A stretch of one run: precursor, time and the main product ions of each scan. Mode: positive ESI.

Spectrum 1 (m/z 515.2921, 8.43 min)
+++ >25%: [298.1393 287.1456 172.1012]
++ 5-25%: [298.2269 270.1202 242.1416 201.1544 288.1534 155.0699 299.1402 242.1174 129.1208 372.2497 215.1539 127.0699 269.1338 198.1231 171.1076 226.1045 417.2702 229.1598 283.1770]

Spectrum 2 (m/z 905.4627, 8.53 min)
+++ >25%: [817.4949 818.4925 388.2020]
++ 5-25%: [405.1476 370.1889 650.3418 241.1238 259.1380 733.3928 862.4520 715.3851 225.0472 517.2786 392.2773 903.5812 374.1951 880.4607 213.1189 489.2856 902.5661 231.1367 844.4404]

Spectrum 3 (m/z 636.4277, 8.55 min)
+++ >25%: [212.1378 327.2197 197.1627]
++ 5-25%: [169.1606 213.1250 310.1899 184.1385 328.2248 183.1778 407.3312 310.2647 211.1773 521.3949 167.1092 230.1508 196.0943 440.3264 116.0879 292.2462 422.3104 522.3976 198.1613]

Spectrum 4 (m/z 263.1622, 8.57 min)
+++ >25%: [120.1002]
++ 5-25%: [116.0889 103.0695 166.1141 121.1052 170.1453 132.1044]
+ <5%: [104.0743 182.1247 220.1217 261.1997 144.0733 215.1544 134.1168 149.0840 102.1075 159.0941 217.1738 194.1195 149.1403 130.0701 136.0723]

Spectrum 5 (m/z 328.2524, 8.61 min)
+++ >25%: [169.1590 140.0921 116.0901]
++ 5-25%: [120.0985 183.1821 197.1624 231.2126 139.1139 170.1654 136.0808 204.1664 130.0829 195.1219 264.1496 266.1749 100.0978 141.0983 232.2089 136.0980 153.1279 235.0972 302.1617]

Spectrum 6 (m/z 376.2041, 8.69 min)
+++ >25%: [217.1173 182.0722 245.1162 102.0714 201.1587 185.1196]
++ 5-25%: [188.1036 132.1232 183.0696 134.0693 231.1072 243.1754 218.1222 195.1351 199.1035 155.1433 284.1692 120.0964 197.1573 343.1881 263.1833 198.1602]

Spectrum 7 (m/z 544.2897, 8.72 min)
+++ >25%: [351.2607 141.1258 137.0448 194.0755 183.1444 408.2929 305.2472 352.2651 294.2310]
++ 5-25%: [204.1641 284.1729 116.0886 261.1652 166.0749 277.1993 187.1359 229.1936 251.1099 498.3184 215.1347 188.0970 243.1746]

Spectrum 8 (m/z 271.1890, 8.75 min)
+++ >25%: [112.0930]
++ 5-25%: [174.1433 128.1279 225.1938 112.1284 188.1017 189.1235 170.1042 179.0778 247.1034 205.0264 118.0683 227.1599 127.1434 245.0912 97.0440 113.0979 181.1119 100.0541 115.1000 157.1022 255.1210]

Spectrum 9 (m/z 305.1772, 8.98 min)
+++ >25%: [112.0951 208.1331]
++ 5-25%: [144.0995 130.0713 120.0988 144.1238 259.1781 113.1400 213.0475 147.0945 114.1120 185.1571 259.1357 102.0535 211.2090 166.0840 225.0976 143.1078 174.1184 165.1468 197.1404 110.0917]

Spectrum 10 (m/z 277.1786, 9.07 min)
+++ >25%: [136.0988 107.0669]
++ 5-25%: [231.1507 204.1744 232.1472 185.1395 147.0730 148.0966 171.1391 146.0876 121.0949 205.1724 249.2021 119.0710 168.1138 120.0988 186.1203 137.0992 213.1249 209.1635 111.0980 186.1377]

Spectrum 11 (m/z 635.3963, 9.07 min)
+++ >25%: [314.2228 217.1543]
++ 5-25%: [315.2274 296.2087 211.1755 218.1591]
+ <5%: [183.1807 195.1467 116.0876 427.3203 294.2327 209.1248 419.2934 167.1437 247.1497 201.1540 617.4315 391.3004 316.2350 268.2097]

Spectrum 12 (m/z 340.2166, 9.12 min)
+++ >25%: [181.1258 209.1265]
++ 5-25%: [116.0873 229.1916 182.1281 197.1674 210.1281 117.0918 141.1252 338.2277 132.1256 230.1971 222.1609]
+ <5%: [129.0861 169.1558 135.0605 113.1297 118.1074 174.0573 156.1079 233.1580 275.1511]

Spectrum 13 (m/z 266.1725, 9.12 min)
+++ >25%: [135.1122 178.1622 123.1113 161.1338 224.1764 179.1474]
++ 5-25%: [207.1486 163.1492 220.1816 221.1823 136.1235 122.1034 189.1317 208.1526 146.1068 162.1396]
+ <5%: [225.1837 180.1546 148.1243 124.1155 177.1300 142.0096]

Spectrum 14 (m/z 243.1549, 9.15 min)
+++ >25%: [197.1612 129.0858]
++ 5-25%: [198.1619 132.1221 115.0585 138.1125 142.0510 154.0980 95.0989 127.1112 182.1250 198.1378 218.1363 128.0597 170.0564 130.0874 123.0873 146.1006 241.1849 215.1135 142.1248 140.0956]

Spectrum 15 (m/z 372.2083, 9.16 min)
+++ >25%: [197.1620 167.1072 195.1095 130.0690 213.1198 102.0718 132.1228]
++ 5-25%: [243.1735 129.0871 211.1770 184.0515 261.1761 230.1387 148.0869 141.1327 198.1682 151.1456 212.1810 241.1152 225.1626 226.1325 188.1015]

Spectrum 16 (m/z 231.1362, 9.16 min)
+++ >25%: [183.1421 155.1423]
++ 5-25%: [184.1465 127.1077 99.1057 110.1136 114.0754 128.1208 138.1129 139.1164 113.0984 109.1241]
+ <5%: [96.0544 157.1808 101.0871 133.0836 186.1238 188.1040 158.1259 108.0965 127.0881 171.1439]

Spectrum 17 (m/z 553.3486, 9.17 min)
+++ >25%: [230.1512]
++ 5-25%: [311.1536 231.1538 213.1221]
+ <5%: [133.0830 183.1411 214.0811 211.1425 312.1636 343.2547 116.0882 329.2409 197.1632]

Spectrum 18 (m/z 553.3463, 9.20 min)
+++ >25%: [230.1508 311.1563]
++ 5-25%: [213.1227 183.1423 133.0820 343.2498 310.1873 231.1534 312.2030 267.1706 243.1682 453.2341 141.1240 452.2279]
+ <5%: [214.0903 297.1894 211.1819 136.0948 138.0760 167.1061 227.1352 270.1167]

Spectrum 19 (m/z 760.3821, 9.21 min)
+++ >25%: [203.1359 213.1217 487.2594 284.1703]
++ 5-25%: [486.2964 488.2684 247.1522 558.3063 274.1855 419.2562 530.2532 136.0913 185.1217 372.2100 215.1271 275.1448 373.2298 418.1961 215.1693 238.1565 204.1363 266.1626]

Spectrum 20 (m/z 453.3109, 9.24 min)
+++ >25%: [211.1785]
++ 5-25%: [197.1603 243.1741 212.1810 245.1692 183.1794 132.1218]
+ <5%: [138.1493 212.1252 246.1731]

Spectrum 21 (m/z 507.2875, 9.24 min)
+++ >25%: [265.1591]
++ 5-25%: [267.1708 266.1614 152.0555]
+ <5%: [268.1692 139.1123 243.1707 311.1762 106.0257 201.1255 204.1246 223.1415 186.1038 263.1161 132.1242 304.1736 221.0640 187.1121 489.2425 214.1615 126.0715 151.0667]

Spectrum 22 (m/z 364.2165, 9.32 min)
+++ >25%: [251.1377 174.0797 275.2520 143.1028 120.1010 152.0834 219.1429 126.0770 265.1676 305.1858 203.1080 247.1485 213.1521 219.0844 175.1143 196.9520]
++ 5-25%: [195.0602 152.0537 172.1572 139.1084 228.2009 252.1408]

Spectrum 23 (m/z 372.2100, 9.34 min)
+++ >25%: [197.1609 130.0730 148.0849 217.1543 120.0968 313.3389]
++ 5-25%: [102.0725 198.1606 116.0877 141.0890 231.1499 129.0846 152.0803 108.0588 170.1556 199.1397 211.1735 103.0793 121.1035 146.0876 186.0600 225.1458]

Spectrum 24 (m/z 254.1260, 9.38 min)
+++ >25%: [137.0449 100.0919]
++ 5-25%: [107.0330 101.0791 138.0478]
+ <5%: [127.0595 136.1400 173.1575 133.0879 118.1035 135.1413 209.1351 109.0417 158.0171 252.0887 208.1599 100.0675 153.0769 207.1335 248.2580 208.0324]

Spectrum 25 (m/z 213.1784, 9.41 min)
+++ >25%: [140.1656 114.1108 185.1953]
++ 5-25%: [168.1637 100.0909 98.1125 112.0949 138.1525 141.1676 131.0758 126.1114 137.0806 160.0508 127.0698 110.9926 211.1800 125.1285 96.0546 154.0988 168.1264]
+ <5%: [113.0517 123.1375]

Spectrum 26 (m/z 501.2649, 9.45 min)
+++ >25%: [197.1605 241.1222 130.0693 259.1356 243.1317 102.0719 225.1561]
++ 5-25%: [148.0862 213.1243 198.1615 129.0853 279.1693 242.1268 293.1950 184.1242 354.2327 145.0808 281.1888 442.3773 261.1583 356.1964 501.2577]

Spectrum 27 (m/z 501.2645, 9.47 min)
+++ >25%: [197.1610 243.1265 259.1347 241.1212 148.0839 130.0707 102.0709 225.1606]
++ 5-25%: [213.1181 141.1237 146.0845 437.2851 152.1279 219.1136 242.1273 441.2895 188.0975 116.0903 195.1032 198.1580 378.7655 138.0876]

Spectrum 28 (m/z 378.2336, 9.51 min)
+++ >25%: [360.3460 361.3542 265.1580 306.2914]
++ 5-25%: [308.3078 247.1474 307.2973 290.2651 164.1678 362.3487 156.0487 152.0581 165.0809 202.1974 115.0945 303.1932 146.0824 181.0898 205.1684 170.0695 105.0504 285.1422]

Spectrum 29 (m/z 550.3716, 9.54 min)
+++ >25%: [229.1925 326.2623]
++ 5-25%: [327.2628 322.2256 183.1799 197.1571 337.1675 182.1091 229.1488 323.2330 230.1920 120.0986 239.1892 295.2157 296.2169 323.1753 277.1218 332.1768 203.0899 180.1173 166.1512 328.2663]

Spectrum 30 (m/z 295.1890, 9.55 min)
+++ >25%: [182.1104 154.1086]
++ 5-25%: [178.1567 126.0946 163.1150 247.1042 152.0707 196.1268 154.1446 214.1457 166.1193 207.0766 185.1008 278.0930 134.0893 125.0864 195.0896 184.0567 222.1591 229.1709 138.0736 202.9717]

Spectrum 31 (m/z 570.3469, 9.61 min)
+++ >25%: [263.1844 360.2532 295.2148]
++ 5-25%: [264.1863 361.2575 265.2329 308.2159 296.2136 195.1519]
+ <5%: [225.1604 196.1292 183.1487 167.1488 362.2603 120.0981 182.1089 314.2449 213.1609 184.1470 308.1929 297.2217 126.0750]

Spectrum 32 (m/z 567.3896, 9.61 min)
+++ >25%: [263.1841 295.2120 360.2525]
++ 5-25%: [265.2336 296.2192 361.2612 196.1269 183.1383 338.1681 295.1683 182.1106]
+ <5%: [225.1602 120.0968 264.1762 195.1471 195.1105 166.1075 154.1049 243.0674 256.2752 316.1750 217.1701]

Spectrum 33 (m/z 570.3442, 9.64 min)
+++ >25%: [360.2534 263.1842]
++ 5-25%: [295.2123 361.2525 264.1888 183.1411 327.1892 230.1518 225.1583 362.2535 297.2181 265.2314 308.2224 249.1482 182.1174]
+ <5%: [195.1429 136.1078 309.2173 99.0728 393.1356 249.1731 323.1727]

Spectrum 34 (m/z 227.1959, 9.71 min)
+++ >25%: [212.0728 158.0507]
++ 5-25%: [108.0624 154.1829 186.0848 114.1129]
+ <5%: [213.0777 112.0422 125.0845 162.9936 97.0815 140.0732 127.1493 184.0716 223.0843 165.0963 125.0259 183.1290 225.0843 210.9534 182.1895 132.0346]

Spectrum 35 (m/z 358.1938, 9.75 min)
+++ >25%: [197.1595]
++ 5-25%: [134.0649 339.2387 149.0942 131.0943 198.1647 141.0865 208.1260 212.1372 182.0636 187.1256 170.0895 253.1887 238.2957 215.0704 188.1078 231.9914 105.0816 121.0164 183.1231 215.1146 120.9790]

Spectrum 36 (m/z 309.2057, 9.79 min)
+++ >25%: [196.1259]
++ 5-25%: [197.1299 137.0906 121.0471 156.0953 204.1341 307.1583 205.0562 238.1035 196.0920 123.0587 147.1134 235.1000 149.1327 187.1227 125.1038 234.1910 263.0203 164.0973 130.0794 131.0547 184.1186]

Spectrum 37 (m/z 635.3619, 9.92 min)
+++ >25%: [329.1983]
++ 5-25%: [330.2013 182.1093 188.1023 339.3860]
+ <5%: [187.0964 308.2878 368.2368 132.0798 338.2092 495.5013 276.1777 336.2777 331.1943 344.2086 224.1462 345.1622 331.1695 204.1699 327.1415 327.1823 456.2659]

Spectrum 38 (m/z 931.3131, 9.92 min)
+++ >25%: [769.3080 427.1339 589.2150 527.2446 770.3163 607.2275 243.0715]
++ 5-25%: [365.1759 347.1587 929.3915 161.0711 751.2607 528.2600 608.2520 565.3295 546.3675 457.3036 361.1752 540.2766 482.2437 532.2208 456.3293]

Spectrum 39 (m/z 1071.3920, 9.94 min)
+++ >25%: [243.0665 405.1466]
++ 5-25%: [567.2343 261.0778 406.1499 245.0697 98.9997]
+ <5%: [244.0719 568.2245 729.3118 127.0660 360.1804 325.1606 387.1385 533.2816 423.1680 462.1807 804.3083 972.6085 262.0780 423.2404 433.1454]

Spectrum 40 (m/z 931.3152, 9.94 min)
+++ >25%: [769.3121 427.1339 770.2985 527.2499]
++ 5-25%: [607.2270 528.2441 589.2097 121.0063 654.0383 405.1432 299.1351 489.2049 329.2246 306.1885 173.1227 366.1903 261.1870 334.1765 751.3103 827.5074 844.4777 434.2854]

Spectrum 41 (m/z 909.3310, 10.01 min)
+++ >25%: [243.0660 405.1448]
++ 5-25%: [99.0007 244.0704 261.0808 225.0522 145.0731]
+ <5%: [567.2232 195.0304 127.0603 97.0429 406.1510]

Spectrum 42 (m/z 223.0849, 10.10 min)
+++ >25%: [209.0462 207.0659 191.0303 210.0499]
++ 5-25%: [114.1120 192.0288 151.1437 217.9971 210.0262 175.1145 115.0734 176.1001 161.1575 148.1403 181.1645 196.1759]

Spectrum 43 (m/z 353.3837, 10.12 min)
+++ >25%: [336.3802]
++ 5-25%: [337.3782 195.1873 265.3025 181.1091 111.0728 206.0871 149.1580 193.1731 205.0816 277.1781 103.0389 178.1192 327.1778 351.2812 135.0741 145.1250 162.0792 177.1900 333.2572 109.1170 188.1474]

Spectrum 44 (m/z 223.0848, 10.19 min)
+++ >25%: [209.0449 191.0291 207.0662 179.1470 137.1000 176.0965 165.0767 177.1329 208.0622 139.1073 144.1427 176.1721 208.0842]
++ 5-25%: [193.0173]

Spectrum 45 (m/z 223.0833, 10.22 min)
+++ >25%: [207.0631 209.0454 193.0201 191.0284 208.0612 210.0503]
++ 5-25%: [158.0863 209.9854 112.9338 180.1976 179.0784 177.1714 163.1465 211.9789 118.1270 108.0580 169.0508]

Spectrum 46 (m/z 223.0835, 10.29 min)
+++ >25%: [191.0312 209.0452 207.0661 208.0625]
++ 5-25%: [210.0520 179.1469 151.1044 199.0345 160.0842 196.1215 170.0683 179.1773 192.0120 210.1426 211.0222 162.9941 133.0375 162.0751 165.0122]

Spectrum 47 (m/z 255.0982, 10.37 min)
+++ >25%: [227.1164 181.1065 209.1060]
++ 5-25%: [154.0852 237.0985 182.1102 228.1188 98.0804 192.0959 119.1062 123.1072 173.1404 182.2038 151.1373 158.0904 131.0645 225.0701 226.1998 177.1558 179.1121 179.0846 140.0796]

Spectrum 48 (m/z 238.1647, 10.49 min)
+++ >25%: [178.1516]
++ 5-25%: [136.1348 179.1571 109.0834 150.1495 122.0824 148.0981]
+ <5%: [107.1013 123.0674 119.1060 166.1092 134.0817 105.0564 152.1657 178.1175 181.1100 133.1173 165.1299 177.9634 178.1950 165.0805 166.0893]

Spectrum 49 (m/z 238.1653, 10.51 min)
+++ >25%: [178.1520]
++ 5-25%: [119.1014 179.1546 136.1321 148.0975 220.0438]
+ <5%: [150.1527 137.1136 109.0820 135.1241 166.1104 107.0982 208.1340 109.1207 103.0657 181.1129 185.0733 222.0434 160.1493 152.9790 194.1362 133.1221]

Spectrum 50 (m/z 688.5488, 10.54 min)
+++ >25%: [549.5781 547.5651 548.5703]
++ 5-25%: [550.5795 237.2598 280.3102 243.0630 219.2479 551.5871 137.1571 281.3080 335.2713 301.1891 339.2168 333.2166 135.1403 305.1689 312.1018 107.1072 300.2173 313.1328 137.1208]

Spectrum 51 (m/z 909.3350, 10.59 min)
+++ >25%: [243.0660]
++ 5-25%: [225.0567 145.0751 405.1447 261.0815 437.2608 98.0524 357.2038 244.0519 438.2181 682.0161 244.0769 750.5493 255.1855 297.0568 733.8499 249.1409 284.1878 499.3699 648.2790 830.3979 141.0732]

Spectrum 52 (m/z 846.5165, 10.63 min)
+++ >25%: [119.1040 415.2808 437.2641 135.1021]
++ 5-25%: [281.1853 416.2828 129.0765 133.0886 438.2658 282.1844]
+ <5%: [120.1093 417.2910 147.0858 283.1915 431.3057 339.1518 434.3169 126.0795 317.2162 152.1166 644.1245 299.1157]

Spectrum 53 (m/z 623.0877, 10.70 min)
+++ >25%: [540.0951 478.0674 558.1104 476.0719 394.0370]
++ 5-25%: [456.0607 414.0477 416.0409 541.0946 332.0066 352.0179 458.0560 289.9898 291.9879 287.9969 374.0266 274.9742 330.0125 267.9832]
+ <5%: [269.9803 247.9733 350.0222]

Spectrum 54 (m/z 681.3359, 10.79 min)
+++ >25%: [538.5862 537.5795 679.5659 591.3736 635.3903 315.1853 125.0846 173.1090 622.1296 622.1763 299.3074 164.9487 419.2996 223.1714]
++ 5-25%: [544.3582 589.3640 323.1795 158.0885 291.2408 460.7634 148.1063 246.1164]

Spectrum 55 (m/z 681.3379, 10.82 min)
+++ >25%: [537.5767 591.3796 592.3820 335.2706 538.5963 137.1590 545.3524 164.9444 134.0000 679.4173 589.3594 266.1263 237.1538]
++ 5-25%: [635.3464 332.0821 137.0669 341.0817 371.2430 564.3080 343.3123 540.5477 295.2087]

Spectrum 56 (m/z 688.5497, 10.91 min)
+++ >25%: [547.5625 549.5790 548.5617]
++ 5-25%: [550.5844 237.2615 137.1540 280.3074 135.1416 111.1368 95.1038]
+ <5%: [97.1155 121.1230 219.2458 109.1196 551.5945 138.1842 175.0638 139.1345 147.0991 96.1133 107.1060 189.1106]

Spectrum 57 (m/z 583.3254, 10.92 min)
+++ >25%: [252.1068 226.2127 506.5820 153.0731 335.2660 558.1210 237.1516 294.1111 476.0572 549.4152 274.0457 440.2140 275.0995 581.2595 237.1074 146.0831 251.1331 319.2686 486.2273 273.7241 313.1371 332.1216]

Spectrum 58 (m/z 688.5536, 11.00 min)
+++ >25%: [547.5640 549.5751 548.5689]
++ 5-25%: [237.2616 550.5827 280.3112 551.5853 311.3088 135.1383 238.2718 97.1162 353.2726]
+ <5%: [360.1043 357.2229 335.2731 95.0994 286.0000 163.1804 240.2796 219.2495 392.3683 281.3125]

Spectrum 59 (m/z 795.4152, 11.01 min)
+++ >25%: [749.4792 705.4460 267.0868 164.0354 401.2845 635.5422 287.1918 226.0837 751.4808 698.3576 276.2458 425.2100 192.1065 379.3075 394.2328 267.1306 225.1442 375.1859 437.2800 467.2061 410.4015 123.0610]

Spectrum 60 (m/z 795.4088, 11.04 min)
+++ >25%: [705.4614 409.2563 750.4490 339.2286 273.7302 193.0845 222.9201 322.2734 355.1767 464.3833 504.1830 240.2198 318.2164 411.3887 662.5125 238.1651 717.4214 247.1129 793.1294 158.9340 335.0510 368.2240]

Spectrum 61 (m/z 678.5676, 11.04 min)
+++ >25%: [537.5810 538.5801]
++ 5-25%: [239.2749 539.5947 352.2929 361.2876 268.3024 95.0984 169.1459 299.3134 115.0919 363.2151 334.2950 189.1226 209.1138 257.0946 275.1766 205.0134 430.3229 123.1417 512.4388 326.0260]

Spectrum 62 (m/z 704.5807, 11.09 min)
+++ >25%: [563.5956 564.5960]
++ 5-25%: [390.3585 565.6052 97.1171 295.3371 135.1375 561.5706 316.1413 242.1571 164.9622 355.1386 327.3502 233.0279]
+ <5%: [444.3024 390.3070 286.1548 498.2291 161.1593 313.3259 415.2638 549.6110]

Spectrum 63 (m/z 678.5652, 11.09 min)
+++ >25%: [537.5768 538.5743]
++ 5-25%: [95.1014 407.2537 365.1649 268.3012 155.1208 352.1451 539.5928 364.3389 107.0684 111.0994 591.3710 403.1227 270.0610 275.1119 299.3076 210.1147 354.2858 659.6273 233.1658 291.1735]

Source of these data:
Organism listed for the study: Colostethus panamansis
Mass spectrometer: maXis
Setting: dorsal skin
Extract: ethyl acetate
Medium: R2A broth
Dataset: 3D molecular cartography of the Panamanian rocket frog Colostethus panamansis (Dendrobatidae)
